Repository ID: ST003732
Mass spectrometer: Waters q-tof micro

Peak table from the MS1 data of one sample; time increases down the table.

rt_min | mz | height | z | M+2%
5.47 | 84.966 | 1.6e3 | - | -
5.47 | 90.405 | 1.5e3 | - | -
5.47 | 720.988 | 6.6e3 | - | -
5.47 | 818.645 | 2.4e3 | 1 | -
5.47 | 84.974 | 1.6e3 | - | -
5.47 | 752.542 | 1.4e3 | - | -
5.47 | 85.018 | 1.3e3 | - | -
5.47 | 84.960 | 1.9e3 | - | -
5.47 | 85.001 | 1.7e3 | - | -
5.47 | 89.967 | 1.5e3 | - | -
5.47 | 90.175 | 1.4e3 | - | -
5.47 | 740.529 | 1.4e3 | - | -
5.47 | 90.346 | 1.4e3 | - | -
5.47 | 84.778 | 1.3e3 | - | -
5.48 | 90.221 | 2.2e3 | - | -
5.48 | 90.249 | 1.7e3 | - | -
5.48 | 760.583 | 3.1e3 | - | -
5.48 | 759.508 | 2.9e3 | 1 | -
5.48 | 90.210 | 2.2e3 | - | -
5.48 | 90.013 | 1.8e3 | - | -
5.48 | 739.528 | 1.7e3 | - | -
5.48 | 90.379 | 1.6e3 | - | -
5.48 | 95.492 | 1.6e3 | - | -
5.48 | 90.150 | 1.5e3 | - | -
5.48 | 85.011 | 1.4e3 | - | -
5.48 | 89.996 | 1.3e3 | - | -
5.48 | 800.620 | 3.1e3 | - | -
5.48 | 90.394 | 1.5e3 | - | -
5.48 | 95.695 | 1.3e3 | - | -
5.49 | 808.674 | 2.1e3 | - | -
5.49 | 95.497 | 1.9e3 | - | -
5.49 | 95.738 | 1.4e3 | - | -
5.49 | 716.560 | 5.2e3 | 1 | 28
5.49 | 746.861 | 1.6e3 | - | -
5.50 | 784.524 | 4.8e3 | 1 | 18
5.50 | 869.675 | 1.3e3 | - | -
5.50 | 548.505 | 1.0e4 | 1 | 9
5.50 | 760.605 | 6.8e3 | - | -
5.50 | 808.660 | 2.7e3 | - | -
5.50 | 792.559 | 2.3e3 | - | -
5.50 | 531.479 | 1.3e3 | 1 | -
5.50 | 419.353 | 1.0e4 | 1 | -
5.50 | 851.672 | 2.8e3 | - | -
5.51 | 313.275 | 3.4e3 | - | -
5.51 | 563.503 | 2.8e3 | - | -
5.51 | 325.274 | 2.4e3 | - | -
5.51 | 759.517 | 2.0e3 | - | -
5.51 | 764.616 | 1.9e3 | - | -
5.51 | 761.599 | 3.0e3 | - | -
5.51 | 756.640 | 2.6e3 | - | -
5.51 | 598.538 | 2.5e3 | 1 | -
5.51 | 765.527 | 2.2e3 | - | -
5.52 | 800.632 | 5.6e3 | - | -
5.52 | 603.495 | 3.6e3 | - | -
5.52 | 738.627 | 2.0e3 | 1 | -
5.52 | 339.291 | 1.9e3 | 1 | -
5.52 | 778.620 | 6.6e3 | 1 | -
5.52 | 849.657 | 6.1e3 | - | -
5.52 | 807.631 | 5.2e3 | 1 | -
5.52 | 686.573 | 5.0e3 | 1 | -
5.52 | 809.651 | 4.1e3 | - | -
5.52 | 893.687 | 3.9e3 | - | -
5.52 | 691.529 | 3.0e3 | - | -
5.52 | 826.571 | 2.5e3 | 1 | -
5.52 | 629.515 | 2.1e3 | - | -
5.52 | 795.573 | 1.7e3 | - | -
5.52 | 619.470 | 1.5e3 | - | -
5.53 | 820.615 | 5.2e3 | - | -
5.53 | 846.639 | 3.8e3 | - | -
5.53 | 707.496 | 1.5e3 | - | -
5.54 | 790.641 | 2.7e3 | - | -
5.54 | 842.592 | 2.2e3 | - | -
5.54 | 387.290 | 1.9e3 | - | -
5.54 | 718.575 | 1.7e3 | 1 | -
5.54 | 839.566 | 1.5e3 | - | -
5.54 | 762.527 | 1.4e3 | 1 | -
5.54 | 667.529 | 7.4e3 | - | -
5.54 | 361.274 | 2.4e3 | - | -
5.54 | 606.546 | 2.3e3 | - | -
5.54 | 841.574 | 2.3e3 | 1 | -
5.54 | 551.378 | 2.2e3 | - | -
5.54 | 684.507 | 2.1e3 | - | -
5.54 | 824.544 | 1.6e3 | - | -
5.55 | 662.574 | 7.6e3 | 1 | 18
5.55 | 810.598 | 7.1e3 | 1 | -
5.55 | 844.612 | 3.5e3 | 1 | -
5.55 | 645.546 | 3.2e3 | 1 | -
5.55 | 639.571 | 2.2e3 | 1 | -
5.55 | 606.574 | 2.1e3 | - | -
5.55 | 808.640 | 2.1e3 | - | -
5.55 | 690.604 | 1.6e3 | - | -
5.55 | 671.572 | 1.4e3 | - | -
5.55 | 774.625 | 9.5e3 | - | -
5.55 | 850.635 | 9.3e3 | 1 | -
5.55 | 831.691 | 7.3e3 | 1 | -
5.55 | 835.668 | 5.2e3 | 1 | -
5.55 | 688.588 | 4.4e3 | 1 | -
5.55 | 853.666 | 2.6e3 | - | -
5.55 | 834.632 | 1.9e3 | - | -
5.55 | 512.314 | 1.6e3 | - | -
5.56 | 806.616 | 4.8e3 | - | -
5.56 | 668.532 | 3.3e3 | - | -
5.56 | 890.644 | 1.8e3 | - | -
5.56 | 785.575 | 1.6e3 | - | -
5.56 | 847.634 | 1.5e3 | - | -
5.56 | 868.672 | 5.3e3 | 1 | -
5.56 | 683.505 | 4.7e3 | - | -
5.56 | 888.645 | 4.0e3 | - | -
5.56 | 693.545 | 3.5e3 | - | -
5.56 | 389.308 | 1.8e3 | - | -
5.56 | 839.651 | 1.3e3 | - | -
5.56 | 565.568 | 7.9e3 | 1 | -
5.56 | 837.627 | 5.8e3 | 1 | -
5.56 | 792.570 | 2.1e3 | - | -
5.56 | 852.682 | 1.4e3 | - | -
5.56 | 974.752 | 1.4e3 | - | -
5.56 | 877.688 | 1.4e3 | - | -
5.57 | 892.604 | 2.5e3 | - | -
5.57 | 846.629 | 2.1e3 | - | -
5.57 | 836.543 | 1.9e3 | - | -
5.57 | 790.626 | 1.9e3 | - | -
5.57 | 904.627 | 1.5e3 | - | -
5.57 | 808.605 | 1.4e3 | - | -
5.57 | 783.623 | 5.6e3 | - | -
5.57 | 889.644 | 5.2e3 | - | -
5.57 | 855.683 | 2.5e3 | - | -
5.57 | 580.544 | 2.2e3 | - | -
5.57 | 758.569 | 1.6e3 | - | -
5.57 | 694.546 | 1.6e3 | - | -
5.57 | 825.687 | 4.0e3 | - | -
5.57 | 768.548 | 4.0e3 | - | -
5.57 | 893.676 | 3.5e3 | - | -
5.57 | 709.518 | 3.3e3 | 1 | -
5.57 | 814.561 | 2.3e3 | 1 | -
5.57 | 879.607 | 2.1e3 | 1 | -
5.57 | 587.550 | 1.7e3 | - | -
5.57 | 812.536 | 1.7e3 | - | -
5.58 | 784.578 | 3.2e3 | - | -
5.58 | 930.619 | 2.5e3 | 1 | 28
5.58 | 744.558 | 1.6e3 | - | -
5.58 | 624.555 | 1.4e3 | - | -
5.58 | 916.681 | 9.0e3 | 1 | 35
5.58 | 636.559 | 2.1e3 | 1 | -
5.58 | 938.664 | 1.6e3 | 1 | -
5.58 | 898.692 | 1.4e3 | - | -
5.58 | 768.586 | 6.7e3 | - | -
5.58 | 878.606 | 3.7e3 | - | -
5.58 | 641.510 | 3.0e3 | - | -
5.58 | 769.605 | 2.3e3 | - | -
5.58 | 866.589 | 2.1e3 | - | -
5.58 | 816.570 | 1.6e3 | 1 | -
5.58 | 626.591 | 1.4e3 | - | -
5.59 | 825.621 | 9.3e3 | - | -
5.59 | 568.568 | 5.5e3 | 1 | 11
5.59 | 823.641 | 4.2e3 | - | -
5.59 | 770.613 | 2.7e3 | - | -
5.59 | 795.607 | 4.9e3 | - | -
5.59 | 786.599 | 4.2e3 | - | -
5.59 | 641.514 | 2.6e3 | - | -
5.59 | 838.557 | 2.3e3 | - | -
5.59 | 942.696 | 2.0e3 | - | -
5.59 | 892.592 | 1.7e3 | - | -
5.59 | 606.544 | 1.7e3 | - | -
5.59 | 645.485 | 1.5e3 | 1 | -
5.59 | 914.663 | 1.5e3 | - | -
5.59 | 785.584 | 1.3e3 | - | -
5.59 | 854.667 | 5.9e3 | - | -
5.59 | 590.548 | 2.9e3 | 1 | -
5.59 | 758.224 | 2.2e3 | 1 | 57
5.59 | 657.486 | 2.2e3 | - | -
5.59 | 893.607 | 1.7e3 | - | -
5.59 | 693.527 | 1.4e3 | - | -
5.59 | 856.664 | 1.3e3 | - | -
5.60 | 841.581 | 2.3e3 | - | -
5.60 | 940.644 | 1.4e3 | - | -
5.60 | 708.512 | 3.1e3 | - | -
5.60 | 815.659 | 1.6e3 | - | -
5.60 | 894.683 | 1.4e3 | - | -
5.61 | 872.654 | 5.5e3 | 1 | 20
5.61 | 784.589 | 3.1e3 | - | -
5.61 | 855.669 | 2.9e3 | - | -
5.61 | 888.626 | 2.0e3 | - | -
5.61 | 338.342 | 2.4e3 | - | -
5.61 | 756.566 | 2.3e3 | - | -
5.61 | 735.581 | 2.0e3 | - | -
5.62 | 812.596 | 8.8e3 | 1 | -
5.62 | 846.636 | 8.4e3 | 1 | 18
5.62 | 892.681 | 8.2e3 | 1 | -
5.62 | 667.512 | 4.6e3 | 1 | 20
5.62 | 551.879 | 2.3e3 | - | -
5.62 | 864.611 | 4.4e3 | - | -
5.62 | 651.535 | 4.3e3 | 1 | 19
5.62 | 862.616 | 3.7e3 | - | -
5.62 | 795.642 | 3.6e3 | - | -
5.63 | 804.579 | 2.5e3 | - | -
5.63 | 837.627 | 1.9e3 | - | -
5.63 | 836.552 | 1.7e3 | - | -
5.63 | 836.618 | 1.4e3 | - | -
5.63 | 629.551 | 5.4e3 | 1 | -
5.63 | 890.661 | 3.1e3 | 1 | -
5.63 | 814.592 | 2.5e3 | - | -
5.63 | 628.377 | 2.4e3 | 1 | -
5.63 | 815.701 | 1.7e3 | - | -
5.63 | 836.538 | 1.5e3 | - | -
5.63 | 790.644 | 1.4e3 | - | -
5.63 | 629.558 | 5.1e3 | - | -
5.63 | 804.589 | 4.1e3 | - | -
5.63 | 865.607 | 2.2e3 | - | -
5.63 | 756.578 | 1.4e3 | - | -
5.64 | 812.657 | 4.3e3 | - | -
5.64 | 184.074 | 3.3e3 | - | -
5.64 | 867.679 | 3.2e3 | - | -
5.64 | 771.105 | 1.6e3 | - | -
5.64 | 625.522 | 1.4e3 | - | -
5.65 | 806.680 | 4.0e3 | 1 | -
5.65 | 794.644 | 4.2e3 | - | -
5.65 | 1144.409 | 2.0e3 | 2 | -
5.65 | 855.582 | 1.7e3 | 1 | -
5.65 | 748.921 | 1.6e3 | - | -
5.66 | 773.606 | 4.4e3 | - | -
5.66 | 813.589 | 3.0e3 | - | -
5.66 | 808.624 | 2.3e3 | - | -
5.66 | 762.588 | 2.2e3 | 1 | -
5.66 | 836.617 | 1.4e3 | - | -
5.66 | 832.700 | 1.7e3 | - | -
5.66 | 579.544 | 1.6e3 | - | -
5.66 | 809.651 | 1.4e3 | - | -
5.66 | 866.663 | 7.9e3 | 1 | 21
5.66 | 836.564 | 1.8e3 | - | -
5.67 | 814.592 | 2.3e3 | - | -
5.67 | 784.596 | 1.6e3 | - | -
5.67 | 562.554 | 1.6e3 | - | -
5.67 | 787.674 | 2.7e3 | - | -
5.67 | 602.550 | 1.3e3 | - | -
5.68 | 787.665 | 3.2e3 | - | -
5.68 | 551.378 | 2.4e3 | - | -
5.68 | 708.502 | 2.2e3 | - | -
5.68 | 816.641 | 2.1e3 | - | -
5.68 | 646.612 | 1.5e3 | 1 | -
5.68 | 844.617 | 1.5e3 | - | -
5.68 | 788.614 | 6.4e3 | - | -
5.68 | 808.595 | 3.1e3 | 1 | 43
5.68 | 839.577 | 2.4e3 | - | -
5.68 | 828.585 | 2.4e3 | - | -
5.68 | 549.488 | 1.7e3 | - | -
5.68 | 862.664 | 3.2e3 | 1 | 20
5.68 | 823.632 | 2.4e3 | - | -
5.68 | 840.562 | 1.4e3 | - | -
5.69 | 709.518 | 6.2e3 | 1 | 20
5.69 | 802.573 | 5.0e3 | 1 | -
5.69 | 688.590 | 4.6e3 | - | -
5.69 | 821.592 | 3.5e3 | - | -
5.69 | 803.569 | 2.3e3 | - | -
5.69 | 783.570 | 1.5e3 | - | -
5.69 | 746.598 | 5.9e3 | - | -
5.69 | 794.604 | 2.2e3 | - | -
5.69 | 841.653 | 1.6e3 | - | -
5.69 | 768.589 | 7.1e3 | 1 | -
5.69 | 828.683 | 6.9e3 | 1 | 11
5.69 | 694.549 | 3.7e3 | - | -
5.69 | 575.503 | 3.0e3 | - | -
5.69 | 838.613 | 2.9e3 | - | -
5.69 | 832.666 | 2.2e3 | 1 | 32
5.69 | 668.590 | 1.5e3 | 1 | -
5.70 | 786.601 | 9.2e3 | - | -
5.70 | 820.587 | 8.4e3 | 1 | -
5.70 | 810.605 | 2.3e3 | - | -
5.70 | 657.582 | 1.9e3 | - | -
5.70 | 535.509 | 1.7e3 | 1 | -
5.70 | 880.681 | 1.7e3 | - | -
5.70 | 819.658 | 1.3e3 | - | -
5.71 | 734.572 | 8.3e3 | 1 | 14
5.71 | 721.509 | 2.9e3 | - | -
5.71 | 690.601 | 2.5e3 | 1 | -
5.71 | 836.549 | 2.4e3 | - | -
5.71 | 789.625 | 2.0e3 | - | -
5.71 | 763.607 | 1.3e3 | - | -
5.72 | 874.632 | 3.3e3 | - | -
5.72 | 848.653 | 3.1e3 | - | -
5.72 | 338.342 | 2.6e3 | - | -
5.72 | 668.604 | 1.7e3 | - | -
5.72 | 752.558 | 6.9e3 | 1 | 18
5.72 | 645.536 | 5.7e3 | - | -
5.72 | 646.550 | 2.1e3 | - | -
5.72 | 726.540 | 3.2e3 | - | -
5.72 | 782.565 | 2.6e3 | - | -
5.72 | 661.528 | 1.6e3 | - | -
5.72 | 877.673 | 1.4e3 | 1 | -
5.73 | 761.590 | 9.5e3 | - | -
5.73 | 663.455 | 9.5e3 | - | -
5.73 | 615.565 | 2.1e3 | - | -
5.73 | 641.591 | 6.2e3 | - | -
5.73 | 667.607 | 2.4e3 | - | -
5.73 | 825.644 | 2.1e3 | - | -
5.73 | 771.600 | 2.0e3 | - | -
5.73 | 812.614 | 1.5e3 | - | -
5.73 | 746.572 | 2.4e3 | - | -
5.73 | 392.293 | 1.9e3 | - | -
5.73 | 820.596 | 1.6e3 | - | -
5.73 | 944.705 | 1.6e3 | - | -
5.73 | 727.543 | 1.4e3 | - | -
5.74 | 622.548 | 4.0e3 | - | -
5.74 | 762.590 | 2.7e3 | - | -
5.74 | 570.526 | 2.2e3 | - | -
5.74 | 876.672 | 1.6e3 | - | -
5.74 | 854.651 | 1.5e3 | - | -
5.74 | 758.609 | 2.3e3 | - | -
5.74 | 589.554 | 2.0e3 | - | -
5.74 | 656.569 | 1.7e3 | - | -
5.74 | 944.723 | 1.6e3 | 1 | -
5.74 | 802.681 | 1.0e4 | - | -
5.74 | 666.602 | 4.5e3 | - | -
5.75 | 569.515 | 5.8e3 | - | -
5.75 | 1160.009 | 5.4e3 | 1 | 29
5.75 | 664.459 | 4.8e3 | 1 | -
5.75 | 840.576 | 2.5e3 | 1 | -
5.75 | 914.653 | 2.0e3 | 1 | -
5.75 | 642.588 | 1.6e3 | - | -
5.75 | 808.624 | 1.3e3 | - | -
5.75 | 621.545 | 8.5e3 | - | -
5.75 | 341.302 | 8.0e3 | 1 | -
5.75 | 758.597 | 3.8e3 | 1 | -
5.75 | 851.654 | 2.9e3 | - | -
5.76 | 918.696 | 8.3e3 | 1 | -
5.76 | 685.501 | 2.4e3 | 1 | -
5.76 | 721.501 | 2.0e3 | 1 | -
5.76 | 849.621 | 1.7e3 | - | -
5.76 | 604.539 | 7.4e3 | 1 | -
5.76 | 656.583 | 2.5e3 | - | -
5.76 | 836.538 | 1.8e3 | - | -
5.76 | 799.667 | 6.6e3 | - | -
5.76 | 311.259 | 5.2e3 | 1 | -
5.76 | 620.524 | 2.6e3 | - | -
5.76 | 721.513 | 1.7e3 | 1 | -
5.76 | 708.504 | 1.6e3 | 1 | -
5.76 | 796.631 | 1.5e3 | - | -
5.77 | 972.736 | 8.0e3 | 1 | 16
5.77 | 808.614 | 2.0e3 | 1 | -
5.77 | 634.610 | 2.7e3 | - | -
5.77 | 812.543 | 1.9e3 | - | -
5.77 | 756.591 | 1.1e4 | 1 | -
5.77 | 783.614 | 2.7e3 | - | -
5.77 | 656.593 | 2.6e3 | 1 | -
5.77 | 721.556 | 2.2e3 | - | -
5.77 | 365.305 | 2.0e3 | - | -
5.77 | 778.578 | 1.9e3 | - | -
5.78 | 848.648 | 6.2e3 | - | -
5.78 | 994.716 | 2.7e3 | 1 | 22
5.78 | 754.571 | 2.6e3 | 1 | -
5.78 | 900.722 | 1.8e3 | - | -
5.78 | 840.563 | 1.6e3 | - | -
5.78 | 974.751 | 1.4e3 | - | -
5.78 | 854.605 | 7.7e3 | 1 | 22
5.78 | 762.634 | 6.8e3 | - | -
5.78 | 874.700 | 4.2e3 | 1 | -
5.78 | 788.630 | 3.2e3 | - | -
5.78 | 669.539 | 2.8e3 | 1 | -
5.78 | 890.676 | 2.5e3 | - | -
5.78 | 932.630 | 2.4e3 | 1 | -
5.78 | 789.661 | 1.7e3 | - | -
5.78 | 635.616 | 1.3e3 | - | -
5.78 | 906.620 | 5.4e3 | 1 | 17
5.78 | 850.665 | 5.1e3 | - | -
5.78 | 900.710 | 2.1e3 | - | -
5.78 | 665.590 | 1.8e3 | - | -
5.78 | 338.344 | 1.8e3 | - | -
5.79 | 880.620 | 4.1e3 | 1 | 31
5.79 | 814.557 | 1.5e3 | - | -
5.79 | 845.673 | 4.7e3 | - | -
5.79 | 825.631 | 3.5e3 | - | -
5.79 | 891.664 | 1.8e3 | - | -
5.79 | 794.604 | 1.4e3 | - | -
5.79 | 824.613 | 2.8e3 | - | -
5.79 | 971.645 | 2.4e3 | - | -
5.79 | 728.549 | 2.0e3 | 1 | -
5.80 | 728.557 | 2.7e3 | - | -
5.80 | 763.639 | 2.6e3 | - | -
5.80 | 565.555 | 1.9e3 | - | -
5.80 | 770.602 | 1.6e3 | - | -
5.80 | 838.677 | 7.7e3 | - | -
5.80 | 664.588 | 3.9e3 | - | -
5.80 | 832.658 | 2.1e3 | 2 | -
5.81 | 184.074 | 9.7e3 | - | -
5.81 | 426.821 | 2.3e3 | - | -
5.81 | 972.652 | 1.6e3 | - | -
5.81 | 897.632 | 1.5e3 | 1 | -
5.81 | 814.144 | 6.3e3 | - | -
5.81 | 814.528 | 1.8e3 | - | -
5.81 | 845.699 | 1.4e3 | - | -
5.81 | 854.653 | 2.4e3 | - | -
5.81 | 920.639 | 1.6e3 | 1 | -
5.82 | 629.548 | 1.7e3 | - | -
5.82 | 605.549 | 1.7e3 | - | -
5.82 | 946.719 | 3.6e3 | 1 | -
5.82 | 840.571 | 1.9e3 | - | -
5.82 | 829.586 | 1.7e3 | 1 | -
5.82 | 426.319 | 3.0e3 | 1 | -
5.82 | 800.652 | 2.5e3 | - | -
5.82 | 919.631 | 1.7e3 | - | -
5.83 | 628.554 | 1.7e3 | - | -
